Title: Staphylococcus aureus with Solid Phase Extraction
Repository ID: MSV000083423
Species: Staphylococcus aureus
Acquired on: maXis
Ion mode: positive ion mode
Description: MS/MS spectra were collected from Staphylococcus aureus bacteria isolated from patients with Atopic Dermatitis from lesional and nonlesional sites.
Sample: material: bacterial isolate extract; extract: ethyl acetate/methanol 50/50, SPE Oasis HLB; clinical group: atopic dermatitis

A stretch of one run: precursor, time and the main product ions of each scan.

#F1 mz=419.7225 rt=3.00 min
149.022  5,
183.151  23,
194.105  6,
199.095  13,
217.074  5,
217.141  17,
223.114  8,
230.113  100,
231.113  39,
235.085  6,
237.011  6,
257.122  8,
285.187  6,
302.155  6,
308.161  5,
313.193  16,
337.214  8,
338.113  7,
340.144  8,
350.144  5,
365.222  8,
396.297  6

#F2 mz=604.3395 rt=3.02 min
98.058  5,
147.054  5,
147.076  33,
153.103  5,
156.066  5,
168.123  5,
170.040  8,
173.124  12,
198.124  10,
213.087  6,
226.116  13,
230.117  7,
231.101  7,
243.116  6,
248.123  48,
249.128  5,
267.073  5,
267.107  6,
268.173  5,
271.088  5,
308.151  6,
308.195  19,
312.192  5,
340.161  47,
350.104  5,
409.252  6,
410.220  5,
425.246  5,
426.232  9,
453.246  28,
540.276  5,
554.421  5,
555.312  100,
556.323  31,
557.315  8,
595.364  5

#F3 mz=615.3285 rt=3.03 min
173.133  58,
181.057  22,
195.111  18,
199.074  21,
201.124  30,
226.115  18,
252.097  22,
266.130  49,
280.144  18,
283.257  18,
312.163  26,
323.146  25,
339.217  19,
340.175  28,
341.173  20,
346.152  24,
348.178  20,
356.183  24,
387.235  21,
400.103  19,
405.205  28,
408.187  33,
449.224  18,
474.212  19,
476.280  29,
489.146  20,
518.250  31,
523.249  25,
526.229  18,
533.255  32,
545.316  21,
571.208  19,
571.316  19,
577.291  100,
578.292  26,
594.152  26

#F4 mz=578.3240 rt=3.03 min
199.140  5,
281.069  13,
282.149  22,
288.822  16,
321.941  20,
337.126  13,
340.204  24,
351.192  17,
376.185  14,
410.697  23,
423.111  19,
433.194  13,
494.269  17,
505.205  20,
578.329  100

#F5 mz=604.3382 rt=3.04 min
98.063  7,
114.068  5,
147.073  11,
170.053  5,
173.122  9,
193.134  8,
198.122  11,
211.151  7,
216.101  7,
226.116  36,
248.123  25,
280.166  7,
302.149  7,
308.200  10,
312.164  9,
340.170  15,
408.245  6,
425.256  5,
426.234  6,
437.213  9,
440.227  5,
453.233  24,
458.277  5,
493.288  5,
522.268  9,
523.319  5,
539.168  7,
540.267  6,
549.226  6,
550.299  10,
551.294  9,
555.314  100,
556.317  42,
557.314  9,
559.282  5,
566.327  6

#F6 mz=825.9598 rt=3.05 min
216.941  33,
227.980  54,
245.138  31,
248.890  44,
253.944  69,
259.070  42,
263.903  100,
264.893  19,
270.947  27,
287.880  75,
292.161  34,
319.949  53,
321.946  32,
335.909  37,
337.887  51,
357.906  27,
359.185  50,
465.231  37,
477.147  34,
490.762  33,
543.976  29,
546.210  42,
558.192  41,
631.707  56,
653.740  55,
659.338  47,
664.197  45,
671.021  36,
693.937  85,
744.656  34,
763.938  40,
775.227  39,
798.293  30,
806.247  26

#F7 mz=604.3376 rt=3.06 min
87.097  6,
101.074  11,
117.074  7,
126.050  9,
147.076  6,
170.047  17,
173.130  13,
184.143  10,
201.128  9,
211.111  10,
214.131  8,
231.089  9,
231.107  6,
235.123  7,
243.108  6,
248.123  36,
258.023  7,
269.171  7,
294.187  8,
308.205  15,
326.205  6,
339.186  6,
340.162  27,
385.204  8,
409.238  7,
425.241  19,
440.253  8,
458.254  18,
469.300  9,
495.779  7,
512.852  7,
550.295  6,
555.317  100,
556.282  7,
556.318  18,
557.309  10

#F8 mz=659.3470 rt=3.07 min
120.080  11,
170.091  13,
172.077  13,
183.151  16,
195.106  18,
199.103  32,
227.095  24,
235.074  12,
273.090  15,
278.150  20,
306.136  15,
323.119  14,
326.174  15,
327.166  15,
332.155  12,
340.160  14,
344.178  81,
345.183  12,
346.192  15,
358.201  12,
368.242  11,
374.183  21,
408.214  16,
423.237  16,
427.262  19,
428.274  19,
435.231  14,
451.207  11,
453.245  13,
465.251  14,
513.264  13,
529.256  16,
657.279  25,
657.361  15,
657.416  16,
659.343  100

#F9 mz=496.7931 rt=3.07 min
110.071  17,
115.071  21,
120.067  100,
159.109  24,
198.122  46,
211.147  17,
228.132  14,
283.150  18,
295.106  26,
311.169  26,
321.176  5,
330.201  19,
338.139  22,
340.149  34,
341.166  20,
356.204  15,
365.241  15,
427.250  54,
428.266  22,
436.233  22,
453.061  9,
453.248  66,
454.239  13

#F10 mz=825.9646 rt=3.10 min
129.071  13,
193.087  6,
243.879  11,
245.892  17,
247.886  10,
249.125  9,
263.906  14,
264.880  14,
265.894  6,
272.965  8,
278.157  12,
308.133  10,
317.911  8,
320.935  9,
337.895  8,
356.095  9,
358.885  10,
387.004  15,
416.957  8,
417.816  8,
459.182  9,
465.985  11,
467.103  11,
469.966  6,
476.864  7,
500.828  16,
518.300  13,
556.249  11,
599.972  9,
607.266  7,
673.953  16,
693.956  10,
695.956  10,
711.982  17,
822.013  8,
825.964  100

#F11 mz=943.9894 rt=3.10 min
253.092  100,
279.106  63,
283.044  28,
349.180  62,
398.010  19,
527.094  81,
539.278  66,
623.309  49,
643.880  35,
669.380  47,
680.006  43,
700.926  54,
737.125  31,
743.948  37,
768.921  26,
786.759  24,
789.976  38,
790.071  22,
791.037  16,
800.447  68,
846.762  46,
877.155  74,
877.318  54,
896.528  46,
898.895  47,
902.018  19,
940.307  28

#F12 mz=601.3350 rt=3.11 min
130.046  20,
155.073  19,
183.145  19,
183.162  18,
200.141  22,
204.135  26,
211.139  15,
212.167  37,
217.111  14,
218.132  20,
266.124  25,
274.150  17,
274.171  16,
277.150  16,
300.143  17,
300.192  100,
301.193  25,
302.149  24,
312.186  12,
314.209  17,
333.189  13,
366.175  17,
371.195  15,
399.212  13,
425.234  13,
435.193  17,
458.228  20,
460.950  14,
475.352  25,
484.310  12,
507.300  14,
540.523  19,
548.308  18,
555.321  27,
556.308  19,
601.336  59
